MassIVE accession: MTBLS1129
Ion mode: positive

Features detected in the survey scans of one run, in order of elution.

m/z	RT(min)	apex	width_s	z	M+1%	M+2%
403.768	10.61	1.6e4	2	-	-	-
395.758	10.61	1.5e4	2	-	-	-
450.735	10.61	1.5e4	2	-	-	-
422.760	10.61	1.4e4	2	-	-	-
806.082	10.61	1.4e4	1	-	-	-
385.277	10.61	1.4e4	2	-	-	-
346.259	10.61	1.3e4	2	-	-	-
464.241	10.61	1.3e4	2	-	-	-
423.766	10.61	1.3e4	2	-	-	-
450.298	10.61	1.2e4	2	-	-	-
362.760	10.61	1.2e4	2	-	-	-
473.734	10.61	1.2e4	2	-	-	-
802.675	10.61	1.1e4	2	-	-	-
476.746	10.61	1.1e4	2	-	-	-
794.069	10.61	1.1e4	1	-	-	-
408.776	10.61	1.1e4	2	-	-	-
490.813	10.61	1.0e4	2	-	-	-
822.637	10.61	1.0e4	2	-	-	-
216.950	10.61	9.7e3	2	-	-	-
831.557	10.61	9.2e3	2	-	-	-
868.535	10.61	8.6e3	3	-	-	-
800.514	10.61	8.2e3	2	-	-	-
345.209	10.61	8.1e3	2	-	-	-
544.334	10.61	7.8e3	3	-	-	-
399.977	10.61	7.8e3	2	-	-	-
701.551	10.61	7.4e3	2	-	-	-
816.029	10.61	7.4e3	1	-	-	-
800.631	10.61	7.3e3	1	-	-	-
803.516	10.61	7.2e3	2	-	-	-
360.219	10.61	7.2e3	2	-	-	-
736.585	10.61	7.1e3	1	-	-	-
404.287	10.61	7.0e3	2	-	-	-
824.642	10.61	7.0e3	2	-	-	-
435.764	10.61	6.7e3	2	-	-	-
788.040	10.61	6.0e3	1	-	-	-
583.507	10.61	4.9e3	2	-	-	-
343.285	10.61	3.2e4	2	2	51	-
380.267	10.61	2.3e4	2	2	47	-
577.518	10.61	2.3e4	3	1	39	-
689.556	10.61	2.2e4	2	1	46	-
